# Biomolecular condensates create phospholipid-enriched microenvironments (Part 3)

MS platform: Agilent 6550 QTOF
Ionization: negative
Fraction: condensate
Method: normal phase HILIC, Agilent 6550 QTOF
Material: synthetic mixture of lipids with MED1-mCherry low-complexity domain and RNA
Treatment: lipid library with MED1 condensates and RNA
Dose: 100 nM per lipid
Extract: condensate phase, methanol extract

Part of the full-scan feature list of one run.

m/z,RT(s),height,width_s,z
261.135,143,1.8e4,13,-
214.146,144,1.8e4,14,-
339.196,145,3.2e4,29,-
138.924,145,2.8e4,18,-
405.064,145,2.1e4,24,-
430.301,145,2.1e4,4,-
433.218,145,2.0e4,18,-
138.022,145,1.8e4,15,-
214.049,146,2.7e4,7,-
411.036,146,2.3e4,21,-
214.031,146,2.2e4,7,-
351.044,146,2.1e4,8,-
256.059,146,2.1e4,10,-
89.970,146,1.9e4,22,-
313.239,146,1.6e4,11,-
222.953,146,1.6e4,14,-
177.078,146,1.5e4,4,-
82.962,147,4.4e4,24,-
393.278,147,1.9e4,17,-
289.264,147,1.5e4,6,-
207.062,149,2.7e4,12,-
255.088,149,2.6e4,14,-
204.995,149,1.9e4,15,-
70.946,150,2.1e4,27,-
249.081,152,3.3e4,7,-
273.068,152,2.5e4,5,-
230.043,152,1.9e4,13,-
234.064,152,1.8e4,13,-
512.186,153,2.2e4,14,-
509.288,153,2.0e4,9,-
208.030,153,2.0e4,7,-
307.034,153,1.7e4,10,-
449.157,153,1.4e4,5,-
215.062,154,2.4e4,4,-
72.944,154,1.7e4,10,-
132.869,155,4.3e4,4,-
184.037,155,3.1e4,16,-
238.040,155,2.4e4,11,-
136.865,155,2.1e4,4,-
168.984,155,1.5e4,5,-
373.015,156,1.4e4,6,-
809.559,157,3.4e4,41,1
535.123,157,3.1e4,16,-
316.043,157,2.6e4,43,-
204.051,157,2.6e4,10,-
329.157,158,2.5e4,13,-
375.980,158,2.2e4,9,-
369.007,158,2.1e4,21,-
334.059,158,1.9e4,8,-
716.522,158,1.6e4,18,-
341.008,158,1.5e4,8,-
469.136,159,3.9e4,17,-
340.003,159,3.7e4,68,-
427.031,159,3.5e4,18,-
200.024,159,3.0e4,8,-
555.220,159,2.2e4,11,-
885.516,160,4.5e4,8,-
859.500,160,4.0e4,9,-
717.472,160,2.3e4,10,-
505.133,160,2.3e4,11,-
259.096,161,4.2e4,11,-
665.355,162,3.5e4,26,-
351.008,162,2.5e4,12,-
714.508,162,2.5e4,30,-
135.895,163,4.2e4,94,-
171.043,164,2.9e4,14,-
389.049,166,3.3e4,35,-
151.061,166,2.9e4,4,-
343.006,167,2.3e4,5,-
138.020,168,3.4e4,15,-
282.037,168,2.6e4,17,-
132.954,169,3.9e4,15,-
267.014,169,3.2e4,28,-
170.992,169,2.7e4,14,-
276.997,169,2.2e4,6,-
252.015,170,3.3e4,35,-
249.977,173,3.3e4,21,-
72.993,174,3.4e4,143,-
190.033,175,2.2e4,12,-
414.080,176,3.0e4,14,-
213.011,177,3.5e4,41,-
80.965,177,3.5e4,13,-
130.993,178,3.2e4,46,-
215.031,178,2.9e4,14,-
158.939,178,2.7e4,17,-
137.036,179,3.1e4,8,-
100.004,179,3.1e4,42,-
325.178,180,2.8e4,40,-
118.993,185,3.4e4,169,-
311.168,186,2.4e4,18,-
227.202,187,2.8e4,36,-
249.978,192,3.5e4,124,-
389.014,192,3.3e4,62,-
1006.597,196,3.2e4,36,-
714.507,197,3.0e4,19,-
332.174,198,4.3e4,74,-
168.988,200,3.8e4,41,-
688.492,202,3.1e4,25,-
1008.611,202,2.7e4,15,-
215.059,207,3.3e4,6,-
980.582,208,3.6e4,49,-
335.043,213,4.0e4,33,-
187.072,213,3.1e4,23,-
289.498,222,2.9e4,11,-
167.002,227,3.8e4,21,-
220.989,228,2.7e4,7,-
130.993,235,2.6e4,8,-
197.022,238,4.0e4,10,-
158.106,243,2.5e4,6,-
182.997,244,3.2e4,22,-
153.990,251,3.3e4,24,-
146.041,253,3.1e4,59,-
621.129,255,3.9e4,157,-
187.073,263,3.7e4,109,-
340.002,266,2.9e4,53,-
241.108,275,2.7e4,12,-
196.047,279,3.1e4,6,-
389.014,290,2.7e4,22,-
188.982,293,4.0e4,391,-
158.106,295,2.8e4,9,-
379.252,303,3.1e4,135,-
130.993,303,2.5e4,6,-
138.984,306,4.4e4,36,-
1034.629,319,4.3e4,23,1
1008.611,324,4.4e4,27,-
72.993,325,2.5e4,11,-
290.099,328,4.0e4,167,-
702.507,329,2.9e4,10,-
341.109,330,4.5e4,15,-
182.996,333,4.1e4,23,-
170.991,342,3.2e4,68,-
114.934,344,3.3e4,46,-
118.993,347,2.6e4,8,-
170.082,359,4.6e4,165,-
241.217,366,2.9e4,87,-
94.981,366,2.8e4,12,-
393.010,367,2.4e4,11,-
336.049,381,3.6e4,25,-
100.934,398,3.0e4,84,-
61.988,400,2.6e4,10,-
370.061,414,2.6e4,14,-
649.117,430,4.2e4,18,-
117.030,430,4.2e4,13,-
73.040,431,3.0e4,5,-
607.146,431,2.7e4,22,-
193.087,436,2.5e4,7,-
393.012,445,2.8e4,48,-
920.230,455,2.4e4,12,-
146.010,459,4.5e4,12,-
143.073,460,3.1e4,8,-
161.045,463,4.1e4,7,-
524.033,465,2.7e4,4,-
627.137,472,4.1e4,72,-
188.020,472,3.8e4,17,-
941.209,472,3.1e4,46,-
161.044,478,4.1e4,10,-
174.938,479,4.1e4,52,-
248.082,479,3.7e4,36,-
342.008,479,2.9e4,48,-
356.010,479,2.6e4,31,-
163.025,480,3.1e4,27,-
447.036,481,2.6e4,52,-
174.953,482,3.5e4,35,-
387.022,482,2.2e4,25,-
227.140,483,4.4e4,9,-
177.041,483,2.3e4,17,-
473.031,483,2.3e4,24,-
329.037,484,3.4e4,60,-
130.051,485,3.3e4,14,-
156.030,485,3.2e4,20,-
194.990,486,2.4e4,27,-
314.067,489,3.2e4,45,-
72.993,489,2.2e4,75,-
174.948,490,3.2e4,8,-
44.997,491,2.8e4,76,-
191.055,491,2.0e4,6,-
182.989,491,2.0e4,25,-
183.003,492,1.6e4,24,-
235.993,493,4.0e4,13,-
89.024,493,2.4e4,14,-
649.114,493,2.3e4,34,-
314.969,494,2.9e4,6,-
297.279,494,2.3e4,72,-
267.014,495,1.9e4,72,-
264.966,496,2.0e4,7,-
141.017,497,3.9e4,119,-
136.993,497,2.7e4,11,-
170.992,497,2.6e4,80,-
225.011,497,2.2e4,6,-
487.026,497,1.5e4,8,-
209.015,498,3.4e4,10,-
220.989,498,2.4e4,78,-
483.135,498,2.4e4,12,-
287.953,498,2.2e4,8,-
130.993,498,2.1e4,73,-
165.025,498,2.0e4,7,-
129.056,498,1.9e4,69,-
336.898,498,1.7e4,11,-
357.024,498,1.6e4,8,-
204.015,499,3.4e4,6,-
60.993,499,3.3e4,11,-
220.940,499,2.5e4,8,-
374.014,499,1.9e4,16,-
434.861,499,1.6e4,8,-
171.910,500,2.6e4,10,-
39.004,500,1.9e4,60,-
172.025,501,2.5e4,6,-
246.990,501,2.1e4,7,-
511.819,501,1.8e4,16,-
259.005,501,1.5e4,59,-
204.052,501,1.3e4,4,-
405.017,501,1.3e4,5,-
334.015,501,1.3e4,25,-
216.012,501,1.2e4,9,-
523.011,501,1.2e4,24,-
399.015,501,1.0e4,4,-
234.005,502,3.7e4,129,-
242.987,502,2.7e4,94,-
215.013,502,2.6e4,29,-
289.960,502,2.3e4,9,-
433.015,502,2.0e4,35,-
302.998,502,1.7e4,65,-
431.012,502,1.6e4,26,-
507.013,502,1.5e4,18,-
285.004,502,1.4e4,59,-
375.012,502,1.3e4,36,-
317.016,502,1.2e4,12,-
485.008,502,1.2e4,23,-
393.050,502,1.2e4,12,-
575.009,502,1.2e4,10,-
519.015,502,1.1e4,22,-
397.011,502,1.1e4,7,-
571.015,502,1.1e4,22,-
361.015,502,1.1e4,5,-
553.009,502,1.0e4,12,-
549.015,502,1.0e4,19,-
499.014,502,1.0e4,22,-
521.015,502,1.0e4,22,-
503.010,502,1.0e4,22,-
569.018,502,9.9e3,23,-
541.011,502,9.7e3,23,-
383.013,502,9.6e3,23,-
497.016,502,9.3e3,22,-
605.018,502,9.2e3,18,-
581.019,502,8.9e3,17,-
547.015,502,8.9e3,15,-
513.016,502,8.8e3,21,-
635.025,502,8.5e3,7,-
448.022,502,8.2e3,22,-
583.021,502,8.1e3,18,-
320.011,502,8.0e3,7,-
611.018,502,7.9e3,17,-
312.011,502,7.8e3,4,-
411.029,503,4.5e4,19,-
455.006,503,1.7e4,57,-
309.000,503,1.7e4,67,-
324.022,503,1.7e4,22,-
268.013,503,1.6e4,11,-
525.008,503,1.5e4,13,-
475.010,503,1.5e4,21,-
275.010,503,1.4e4,12,-
441.007,503,1.3e4,56,-
491.006,503,1.3e4,21,-
423.010,503,1.2e4,55,-
555.011,503,1.1e4,19,-
557.017,503,1.1e4,22,-
535.012,503,1.1e4,15,-
647.036,503,1.0e4,22,-
325.008,503,1.0e4,21,-
515.017,503,1.0e4,11,-
567.013,503,9.9e3,13,-
297.005,503,9.7e3,11,-
533.011,503,9.5e3,23,-
360.018,503,9.5e3,5,-
365.007,503,9.4e3,23,-
379.009,503,9.4e3,26,-
471.010,503,9.2e3,23,-
368.013,503,9.0e3,22,-
561.014,503,8.6e3,18,-
603.020,503,8.5e3,13,-
671.024,503,8.1e3,9,-
637.021,503,8.0e3,17,-
651.021,503,7.9e3,7,-
260.005,503,7.9e3,10,-
657.017,503,7.6e3,5,-
579.016,503,7.6e3,11,-
482.019,503,7.5e3,9,-
404.017,503,7.3e3,16,-
546.020,503,7.3e3,6,-
276.997,504,1.8e4,64,-
493.007,504,1.5e4,17,-
457.012,504,1.2e4,23,-
539.017,504,1.2e4,22,-
543.006,504,1.2e4,12,-
459.004,504,1.2e4,56,-
302.013,504,1.1e4,23,-
537.014,504,1.1e4,23,-
477.003,504,1.0e4,22,-
453.006,504,9.8e3,23,-
483.015,504,9.7e3,20,-
495.011,504,8.9e3,20,-
395.004,504,8.7e3,22,-
452.018,504,8.5e3,4,-
619.020,504,8.5e3,20,-
442.015,504,7.4e3,12,-
410.012,504,7.4e3,16,-
615.020,504,7.4e3,12,-
509.001,505,2.1e4,16,-
443.006,505,1.4e4,16,-
461.003,505,1.3e4,18,-
628.950,505,1.2e4,13,-
545.011,505,1.1e4,15,-
273.009,505,9.4e3,22,-
415.011,505,9.2e3,14,-
319.011,505,8.1e3,11,-
510.015,505,8.0e3,14,-
257.005,505,7.9e3,5,-
488.017,505,7.5e3,8,-
516.020,505,7.0e3,5,-
409.001,506,1.4e4,55,-
425.012,506,1.0e4,21,-
218.907,506,9.6e3,8,-
416.020,506,8.7e3,22,-
237.001,506,8.2e3,11,-
113.989,506,8.1e3,17,-
196.886,507,3.0e4,18,-
251.867,507,2.8e4,16,-
195.927,507,2.4e4,16,-
314.864,507,2.3e4,18,-
259.839,507,2.0e4,15,-
135.971,507,1.1e4,55,-
361.011,507,1.0e4,6,-
146.988,508,1.2e4,55,-
928.489,508,1.2e4,8,-
212.980,508,9.2e3,12,-
168.991,509,2.1e4,80,-
79.957,509,1.0e4,19,-
236.999,509,8.0e3,16,-
498.018,509,7.7e3,9,-
830.521,510,4.2e4,12,1
97.960,510,3.8e4,52,-
336.859,510,2.8e4,20,-
143.108,510,2.5e4,76,-
182.012,510,1.2e4,18,-
456.807,510,1.0e4,17,-
269.212,510,8.9e3,11,-
349.005,510,8.6e3,8,-
251.129,511,4.5e4,134,-
980.018,511,1.2e4,56,-
339.007,511,8.5e3,15,-
428.013,511,7.7e3,7,-
285.271,511,7.2e3,10,-
128.997,511,6.7e3,18,-
199.170,512,4.0e4,111,-
228.205,512,1.5e4,60,-
407.141,512,1.3e4,21,-
193.037,512,9.0e3,6,-
529.010,512,7.3e3,6,-
527.011,512,6.9e3,8,-
380.017,512,6.7e3,15,-
278.004,512,6.1e3,4,-
226.002,513,1.4e4,18,-
178.962,513,1.2e4,18,-
210.994,513,1.2e4,8,-
215.129,513,7.9e3,5,-
416.017,513,7.0e3,12,-
378.016,513,7.0e3,16,-
312.013,513,6.8e3,8,-
156.928,514,2.4e4,52,-
226.994,514,2.0e4,67,-
197.020,514,1.3e4,16,-
267.232,514,8.6e3,21,-
199.098,514,7.8e3,19,-
73.029,514,7.3e3,15,-
601.022,514,6.7e3,7,-
173.082,515,3.3e4,17,-
234.994,515,2.4e4,76,-
326.994,515,1.7e4,64,-
157.088,515,1.1e4,27,-
213.150,515,1.1e4,54,-
407.012,515,1.0e4,22,-
298.021,515,1.0e4,18,-
178.934,515,9.1e3,17,-
275.004,515,7.6e3,9,-
267.125,515,7.5e3,8,-
206.016,515,7.4e3,9,-
237.147,515,6.7e3,18,-
454.013,515,6.6e3,7,-
328.018,515,6.2e3,5,-
274.897,516,2.2e4,24,-
185.155,516,2.1e4,70,-
249.976,516,1.9e4,43,-
316.038,516,1.5e4,5,-
356.011,516,1.2e4,4,-
307.003,516,1.0e4,17,-
227.165,516,1.0e4,18,-
218.944,516,9.8e3,12,-
395.244,516,8.7e3,22,-
201.113,516,8.5e3,19,-
282.027,516,7.6e3,12,-
